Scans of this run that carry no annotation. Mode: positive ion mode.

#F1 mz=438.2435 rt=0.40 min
93.0379 / 53 | 119.0575 / 44 | 131.0578 / 59 | 135.0529 / 50 | 138.0664 / 34 | 147.0561 / 37 | 149.0709 / 63 | 159.0558 / 37 | 159.0908 / 39 | 161.0715 / 34 | 163.0523 / 34 | 165.0692 / 32 | 167.0479 / 37 | 175.0519 / 35 | 177.0680 / 37 | 192.0793 / 48 | 193.0852 / 42 | 261.1210 / 60 | 345.1803 / 33 | 374.2190 / 38 | 390.2204 / 69 | 391.2218 / 44 | 392.2348 / 100 | 393.2399 / 48 | 405.1782 / 42 | 406.2516 / 78 | 407.2564 / 67 | 436.2566 / 87

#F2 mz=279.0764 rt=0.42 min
65.0017 / 2 | 80.0145 / 2 | 92.0164 / 28 | 93.0209 / 3 | 95.0277 / 5 | 107.0287 / 2 | 108.0138 / 66 | 109.0176 / 4 | 110.0299 / 3 | 122.0422 / 9 | 123.0509 / 4 | 124.0585 / 100 | 125.0439 / 3 | 125.0613 / 6 | 155.9868 / 48 | 156.9886 / 3 | 157.9839 / 3 | 186.0114 / 42 | 187.0148 / 2 | 188.0091 / 1 | 196.0665 / 1 | 204.0235 / 52 | 205.0287 / 3 | 206.0222 / 3 | 213.0938 / 25 | 214.0982 / 2 | 215.1110 / 1 | 279.0771 / 15

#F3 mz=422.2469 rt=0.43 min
98.0638 / 21 | 105.0397 / 18 | 107.0168 / 19 | 107.0551 / 20 | 109.0342 / 24 | 135.0528 / 29 | 143.0594 / 22 | 145.0752 / 44 | 147.0538 / 28 | 149.0343 / 21 | 149.0695 / 41 | 157.0777 / 23 | 159.0562 / 23 | 159.0906 / 19 | 161.0687 / 29 | 163.0503 / 21 | 175.0878 / 21 | 191.0845 / 18 | 215.0832 / 20 | 217.0665 / 26 | 375.1396 / 23 | 376.2368 / 35 | 391.1615 / 19 | 405.2332 / 21 | 420.1668 / 18 | 420.2300 / 54 | 420.2655 / 28 | 422.2452 / 100

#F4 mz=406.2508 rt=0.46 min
95.0166 / 46 | 117.0408 / 27 | 119.0559 / 27 | 121.0367 / 26 | 131.0570 / 26 | 133.0740 / 35 | 135.0521 / 31 | 137.0693 / 27 | 145.0758 / 30 | 147.0553 / 36 | 149.0705 / 35 | 155.0619 / 24 | 157.0764 / 24 | 159.0926 / 30 | 161.0714 / 63 | 165.0675 / 25 | 175.0898 / 27 | 177.0670 / 36 | 187.0930 / 31 | 189.0701 / 24 | 203.0848 / 31 | 234.0934 / 34 | 327.1845 / 46 | 360.2076 / 33 | 362.1860 / 29 | 373.1896 / 25 | 404.2322 / 35 | 406.2513 / 100

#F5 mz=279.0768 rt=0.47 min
65.0007 / 5 | 80.0148 / 2 | 91.0204 / 2 | 92.0162 / 35 | 93.0210 / 3 | 93.0357 / 2 | 95.0276 / 7 | 105.0388 / 4 | 107.0293 / 3 | 108.0138 / 58 | 109.0173 / 5 | 109.0347 / 2 | 110.0292 / 3 | 119.0556 / 3 | 122.0424 / 8 | 123.0492 / 3 | 124.0586 / 100 | 125.0421 / 4 | 125.0611 / 7 | 131.0586 / 3 | 147.0909 / 2 | 155.9866 / 39 | 156.9898 / 2 | 186.0120 / 30 | 204.0243 / 39 | 205.0279 / 4 | 213.0938 / 21 | 279.0764 / 11

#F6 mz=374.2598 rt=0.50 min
91.0205 / 6 | 105.0383 / 7 | 107.0547 / 10 | 119.0567 / 13 | 121.0376 / 8 | 123.0516 / 9 | 129.0433 / 5 | 133.0371 / 5 | 135.0542 / 7 | 142.0508 / 5 | 143.0603 / 6 | 145.0751 / 8 | 147.0556 / 7 | 149.0702 / 5 | 155.0564 / 5 | 157.0763 / 8 | 159.0896 / 10 | 161.0718 / 6 | 171.0565 / 6 | 173.0745 / 7 | 177.0675 / 8 | 189.0697 / 5 | 213.1068 / 5 | 318.1931 / 6 | 356.2474 / 8 | 359.1714 / 5 | 372.2451 / 5 | 374.2601 / 100

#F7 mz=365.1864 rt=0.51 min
91.0217 / 44 | 93.0361 / 49 | 105.0390 / 67 | 107.0550 / 60 | 109.0349 / 64 | 119.0557 / 68 | 121.0358 / 38 | 121.0728 / 38 | 123.0508 / 61 | 131.0573 / 60 | 135.0535 / 100 | 137.0324 / 44 | 143.0590 / 64 | 145.0752 / 80 | 147.0564 / 67 | 149.0712 / 61 | 157.0760 / 56 | 159.0549 / 43 | 159.0913 / 40 | 161.0721 / 70 | 163.0517 / 42 | 165.0681 / 53 | 169.0770 / 45 | 171.0949 / 52 | 173.0723 / 42 | 177.0683 / 50 | 187.0902 / 52 | 365.1865 / 39

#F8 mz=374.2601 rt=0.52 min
93.0364 / 4 | 105.0384 / 4 | 107.0546 / 6 | 119.0566 / 7 | 121.0352 / 4 | 131.0585 / 4 | 133.0732 / 6 | 135.0523 / 4 | 143.0587 / 4 | 145.0755 / 5 | 157.0768 / 5 | 161.0724 / 7 | 163.0527 / 4 | 171.0942 / 5 | 173.0733 / 7 | 175.0537 / 3 | 175.0892 / 4 | 177.0705 / 4 | 183.0976 / 3 | 185.0743 / 4 | 185.1104 / 4 | 187.0901 / 4 | 189.0688 / 4 | 191.0863 / 4 | 311.1883 / 6 | 356.2484 / 7 | 359.1748 / 7 | 374.2597 / 100

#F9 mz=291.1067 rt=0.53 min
93.0353 / 17 | 97.0338 / 12 | 105.0388 / 23 | 107.0538 / 12 | 119.0577 / 27 | 121.0702 / 13 | 123.0492 / 11 | 130.0505 / 11 | 131.0566 / 16 | 133.0723 / 16 | 135.0547 / 17 | 143.0579 / 19 | 145.0420 / 11 | 145.0740 / 18 | 147.0543 / 15 | 147.0908 / 21 | 155.0613 / 23 | 156.0694 / 10 | 159.0947 / 11 | 161.0700 / 13 | 168.0728 / 13 | 169.0739 / 9 | 171.0947 / 11 | 173.0722 / 10 | 258.1907 / 100 | 259.1916 / 19 | 273.1396 / 10 | 291.1079 / 38

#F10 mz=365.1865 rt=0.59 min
95.0164 / 43 | 105.0390 / 71 | 107.0553 / 50 | 109.0349 / 63 | 119.0565 / 72 | 121.0360 / 57 | 121.0720 / 45 | 123.0518 / 53 | 131.0577 / 68 | 133.0737 / 71 | 135.0527 / 99 | 143.0590 / 71 | 145.0754 / 77 | 147.0541 / 93 | 149.0699 / 73 | 151.0506 / 44 | 157.0763 / 59 | 159.0564 / 76 | 159.0911 / 41 | 161.0719 / 100 | 165.0678 / 45 | 169.0776 / 42 | 171.0941 / 55 | 173.0727 / 40 | 175.0511 / 43 | 175.0902 / 46 | 177.0691 / 39 | 189.0696 / 44

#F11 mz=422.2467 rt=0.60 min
93.0378 / 6 | 109.0338 / 6 | 119.0552 / 8 | 123.0504 / 8 | 135.0550 / 7 | 157.0760 / 7 | 159.0565 / 7 | 159.0901 / 7 | 163.0520 / 7 | 179.0465 / 6 | 207.1037 / 9 | 219.0440 / 9 | 275.1092 / 8 | 331.1396 / 9 | 343.1781 / 18 | 358.2282 / 19 | 359.2295 / 6 | 361.1826 / 7 | 376.2392 / 47 | 377.2418 / 11 | 387.1693 / 6 | 389.1845 / 100 | 390.1881 / 25 | 391.1682 / 6 | 391.1964 / 10 | 403.1656 / 7 | 405.1794 / 7 | 420.2619 / 6

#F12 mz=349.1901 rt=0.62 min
93.0375 / 49 | 105.0385 / 97 | 107.0540 / 66 | 119.0560 / 100 | 121.0361 / 68 | 123.0514 / 49 | 129.0425 / 56 | 131.0576 / 62 | 133.0743 / 93 | 135.0529 / 48 | 143.0594 / 61 | 145.0763 / 86 | 147.0536 / 48 | 149.0699 / 97 | 153.0657 / 50 | 155.0605 / 45 | 157.0769 / 86 | 159.0558 / 55 | 159.0929 / 97 | 161.0715 / 63 | 165.0677 / 46 | 169.0782 / 47 | 171.0929 / 46 | 173.0709 / 48 | 177.0687 / 55 | 187.0925 / 50 | 213.1082 / 50 | 317.1248 / 70

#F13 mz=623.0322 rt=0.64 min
269.9199 / 4 | 289.9280 / 4 | 331.9434 / 8 | 333.9376 / 4 | 351.9502 / 6 | 353.9473 / 4 | 393.9626 / 16 | 413.9691 / 11 | 415.9651 / 9 | 455.9811 / 15 | 457.9785 / 5 | 475.9890 / 16 | 477.9857 / 29 | 478.9841 / 4 | 540.0036 / 79 | 541.0063 / 8 | 558.0139 / 24 | 623.0323 / 100

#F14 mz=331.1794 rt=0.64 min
95.0531 / 49 | 105.0388 / 100 | 107.0544 / 54 | 109.0335 / 39 | 119.0558 / 52 | 121.0362 / 50 | 121.0729 / 35 | 123.0515 / 44 | 131.0579 / 73 | 133.0741 / 73 | 135.0539 / 88 | 137.0329 / 39 | 143.0597 / 50 | 145.0764 / 47 | 147.0541 / 50 | 149.0709 / 59 | 157.0760 / 75 | 159.0568 / 51 | 161.0724 / 62 | 161.1084 / 44 | 165.0669 / 41 | 169.0776 / 60 | 171.0940 / 56 | 173.0732 / 44 | 175.0893 / 40 | 185.1101 / 51 | 189.1058 / 35 | 211.1282 / 37

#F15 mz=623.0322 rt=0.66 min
289.9286 / 5 | 331.9438 / 8 | 351.9494 / 6 | 353.9465 / 4 | 393.9630 / 18 | 395.9579 / 4 | 413.9707 / 11 | 415.9654 / 8 | 455.9824 / 13 | 457.9794 / 5 | 475.9899 / 16 | 477.9856 / 29 | 540.0038 / 78 | 541.0088 / 9 | 558.0156 / 28 | 623.0327 / 100

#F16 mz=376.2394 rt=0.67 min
107.0547 / 34 | 119.0575 / 37 | 123.0524 / 26 | 131.0569 / 38 | 133.0737 / 51 | 143.0591 / 25 | 145.0754 / 53 | 149.0703 / 25 | 151.0493 / 26 | 157.0758 / 40 | 159.0930 / 31 | 161.0709 / 26 | 163.0516 / 31 | 171.0928 / 28 | 173.0718 / 41 | 175.0529 / 29 | 183.0940 / 37 | 187.0912 / 23 | 195.0971 / 24 | 197.1111 / 27 | 209.1122 / 25 | 227.1244 / 29 | 255.1237 / 25 | 275.1119 / 30 | 289.1272 / 27 | 317.1241 / 56 | 359.1738 / 26 | 376.2379 / 100

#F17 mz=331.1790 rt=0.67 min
105.0387 / 86 | 107.0544 / 85 | 109.0338 / 48 | 117.0409 / 42 | 119.0558 / 61 | 121.0368 / 44 | 131.0576 / 59 | 133.0736 / 100 | 135.0537 / 57 | 137.0337 / 46 | 143.0597 / 63 | 145.0757 / 89 | 149.0704 / 72 | 157.0760 / 81 | 159.0564 / 49 | 159.0930 / 53 | 161.0719 / 80 | 165.0667 / 42 | 169.0769 / 39 | 171.0936 / 53 | 173.0722 / 50 | 173.1094 / 44 | 181.0796 / 55 | 183.0957 / 63 | 185.1102 / 46 | 197.1109 / 64 | 199.0916 / 45 | 213.1095 / 43

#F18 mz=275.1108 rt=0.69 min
81.0375 / 8 | 91.0213 / 15 | 93.0374 / 20 | 95.0160 / 10 | 105.0408 / 9 | 107.0541 / 15 | 117.0395 / 6 | 119.0547 / 9 | 121.0362 / 7 | 128.0361 / 8 | 131.0582 / 7 | 133.0731 / 8 | 135.0519 / 13 | 142.0530 / 6 | 144.0664 / 6 | 145.0393 / 10 | 145.0753 / 16 | 153.0486 / 6 | 157.0772 / 8 | 159.0557 / 34 | 160.0610 / 7 | 161.1071 / 6 | 171.0950 / 7 | 173.0754 / 9 | 185.0772 / 8 | 215.1234 / 36 | 242.1936 / 28 | 275.1109 / 100

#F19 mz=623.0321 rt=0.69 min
289.9290 / 5 | 331.9428 / 7 | 351.9498 / 5 | 393.9628 / 16 | 413.9702 / 11 | 415.9640 / 11 | 455.9818 / 14 | 457.9788 / 5 | 475.9883 / 18 | 477.9846 / 30 | 478.9814 / 4 | 540.0036 / 77 | 541.0078 / 8 | 558.0150 / 27 | 623.0316 / 100

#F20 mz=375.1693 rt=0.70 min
105.0391 / 11 | 107.0556 / 12 | 119.0555 / 12 | 131.0578 / 14 | 133.0736 / 16 | 135.0530 / 12 | 143.0596 / 15 | 145.0763 / 14 | 149.0709 / 12 | 157.0767 / 17 | 159.0561 / 12 | 159.0929 / 12 | 161.0716 / 15 | 169.0765 / 12 | 175.0888 / 10 | 177.0678 / 10 | 183.0938 / 10 | 187.0537 / 12 | 197.1121 / 12 | 209.1122 / 13 | 255.1240 / 12 | 275.1111 / 18 | 289.1277 / 14 | 317.1222 / 31 | 358.2273 / 12 | 359.1783 / 11 | 373.1902 / 27 | 375.1682 / 100

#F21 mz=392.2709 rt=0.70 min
91.0213 / 45 | 93.0370 / 49 | 105.0399 / 65 | 107.0549 / 73 | 109.0357 / 48 | 119.0565 / 46 | 121.0366 / 44 | 123.0508 / 49 | 131.0562 / 42 | 135.0530 / 45 | 143.0592 / 68 | 145.0757 / 48 | 147.0552 / 51 | 149.0694 / 50 | 157.0753 / 45 | 159.0939 / 59 | 161.0725 / 78 | 163.0497 / 46 | 165.0676 / 48 | 169.0765 / 47 | 171.0948 / 41 | 173.1120 / 43 | 175.0530 / 47 | 175.0888 / 42 | 275.1133 / 72 | 390.1914 / 75 | 390.2548 / 49 | 392.2699 / 100

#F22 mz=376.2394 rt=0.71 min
105.0386 / 18 | 107.0555 / 20 | 119.0565 / 22 | 121.0718 / 17 | 131.0577 / 19 | 133.0740 / 29 | 135.0536 / 11 | 143.0587 / 16 | 145.0749 / 19 | 147.0547 / 16 | 149.0701 / 15 | 157.0761 / 25 | 159.0562 / 13 | 161.0723 / 18 | 169.0776 / 16 | 171.0942 / 14 | 175.0887 / 12 | 183.0942 / 19 | 189.0699 / 11 | 197.1123 / 13 | 209.1128 / 15 | 227.1247 / 18 | 229.1043 / 12 | 255.1225 / 14 | 267.1579 / 13 | 317.1231 / 16 | 358.2267 / 17 | 376.2386 / 100

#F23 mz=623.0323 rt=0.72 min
289.9281 / 5 | 329.9461 / 4 | 331.9430 / 9 | 351.9496 / 7 | 393.9626 / 18 | 413.9690 / 13 | 415.9655 / 11 | 455.9817 / 18 | 457.9780 / 5 | 475.9886 / 20 | 477.9836 / 33 | 478.9807 / 4 | 540.0032 / 91 | 541.0052 / 11 | 558.0142 / 29 | 623.0312 / 100

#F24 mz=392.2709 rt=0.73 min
91.0229 / 54 | 95.0171 / 50 | 95.0537 / 60 | 105.0387 / 71 | 107.0558 / 64 | 109.0341 / 50 | 119.0571 / 51 | 121.0366 / 46 | 131.0578 / 66 | 135.0535 / 84 | 145.0748 / 64 | 149.0715 / 61 | 157.0781 / 72 | 159.0922 / 82 | 161.0715 / 83 | 163.0494 / 55 | 169.0775 / 46 | 173.0750 / 51 | 175.0886 / 42 | 177.0662 / 43 | 189.0679 / 46 | 197.1126 / 45 | 199.0898 / 46 | 235.0778 / 44 | 275.1100 / 78 | 390.1892 / 100 | 390.2538 / 62 | 392.2723 / 51

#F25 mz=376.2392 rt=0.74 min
105.0390 / 25 | 107.0557 / 22 | 109.0705 / 16 | 117.0404 / 17 | 119.0568 / 25 | 123.0521 / 21 | 131.0568 / 20 | 133.0735 / 30 | 143.0600 / 16 | 145.0753 / 19 | 147.0548 / 16 | 149.0705 / 17 | 157.0756 / 21 | 159.0567 / 17 | 159.0928 / 23 | 161.0713 / 28 | 163.0520 / 19 | 169.0793 / 16 | 175.0513 / 18 | 177.0691 / 16 | 183.0956 / 24 | 195.0957 / 15 | 197.1127 / 17 | 209.1127 / 16 | 289.1265 / 15 | 317.1239 / 30 | 374.1867 / 21 | 376.2380 / 100

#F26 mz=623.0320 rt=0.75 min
289.9290 / 4 | 331.9433 / 9 | 351.9517 / 6 | 393.9629 / 16 | 413.9694 / 10 | 415.9653 / 9 | 455.9819 / 14 | 457.9769 / 5 | 475.9887 / 17 | 477.9850 / 29 | 478.9830 / 4 | 540.0035 / 76 | 541.0058 / 9 | 558.0142 / 25 | 623.0322 / 100

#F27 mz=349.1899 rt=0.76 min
91.0221 / 43 | 93.0379 / 43 | 105.0382 / 78 | 107.0550 / 57 | 109.0338 / 60 | 119.0570 / 100 | 121.0366 / 60 | 121.0715 / 40 | 123.0520 / 44 | 131.0578 / 60 | 133.0741 / 84 | 135.0531 / 69 | 143.0598 / 81 | 145.0747 / 86 | 147.0538 / 69 | 149.0705 / 85 | 155.0610 / 44 | 157.0764 / 46 | 159.0552 / 43 | 159.0920 / 68 | 161.0715 / 69 | 163.0887 / 38 | 165.0680 / 47 | 171.0928 / 67 | 175.0885 / 49 | 177.0683 / 56 | 183.0940 / 44 | 197.1117 / 36

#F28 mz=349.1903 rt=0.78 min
91.0216 / 43 | 95.0532 / 39 | 97.0326 / 39 | 105.0385 / 100 | 107.0550 / 43 | 109.0350 / 59 | 119.0570 / 77 | 121.0717 / 40 | 131.0580 / 64 | 133.0742 / 59 | 135.0533 / 95 | 143.0593 / 75 | 145.0751 / 64 | 147.0556 / 61 | 149.0710 / 91 | 151.0511 / 42 | 157.0769 / 62 | 159.0916 / 40 | 161.0721 / 79 | 165.0665 / 54 | 168.0696 / 49 | 169.0767 / 42 | 171.0941 / 71 | 173.0734 / 52 | 175.0899 / 40 | 177.0693 / 43 | 185.1108 / 47 | 209.1136 / 43

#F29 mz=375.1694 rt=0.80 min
91.0212 / 8 | 105.0379 / 8 | 107.0557 / 6 | 117.0404 / 7 | 119.0581 / 7 | 123.0507 / 6 | 131.0580 / 7 | 133.0741 / 6 | 135.0531 / 8 | 137.0694 / 6 | 145.0748 / 8 | 147.0539 / 8 | 147.0925 / 6 | 157.0764 / 8 | 159.0553 / 7 | 161.0728 / 6 | 165.0680 / 10 | 171.0933 / 7 | 173.0741 / 7 | 175.0521 / 7 | 183.0966 / 7 | 317.1244 / 76 | 318.1288 / 11 | 357.1571 / 7 | 359.1735 / 14 | 373.1526 / 30 | 373.1875 / 40 | 375.1680 / 100

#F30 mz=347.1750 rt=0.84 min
105.0390 / 100 | 107.0543 / 69 | 109.0344 / 63 | 119.0564 / 72 | 121.0349 / 47 | 121.0723 / 52 | 129.0421 / 56 | 131.0581 / 93 | 133.0744 / 58 | 135.0536 / 92 | 143.0580 / 55 | 145.0745 / 74 | 147.0537 / 49 | 149.0701 / 97 | 151.0511 / 51 | 155.0609 / 55 | 157.0755 / 78 | 159.0563 / 61 | 159.0934 / 50 | 161.0710 / 70 | 163.0516 / 66 | 165.0676 / 48 | 171.0941 / 61 | 173.0716 / 62 | 177.0674 / 60 | 185.0734 / 45 | 185.1117 / 44 | 189.0692 / 45

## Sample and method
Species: Sarcophyton glaucum
Acquired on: maXis
Run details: material: soft coral, dried; setting: marine, 5-30 m depth; extract: dichloromethane-methanol (1:1); method: C18 reverse phase, ESI positive, maXis
Title: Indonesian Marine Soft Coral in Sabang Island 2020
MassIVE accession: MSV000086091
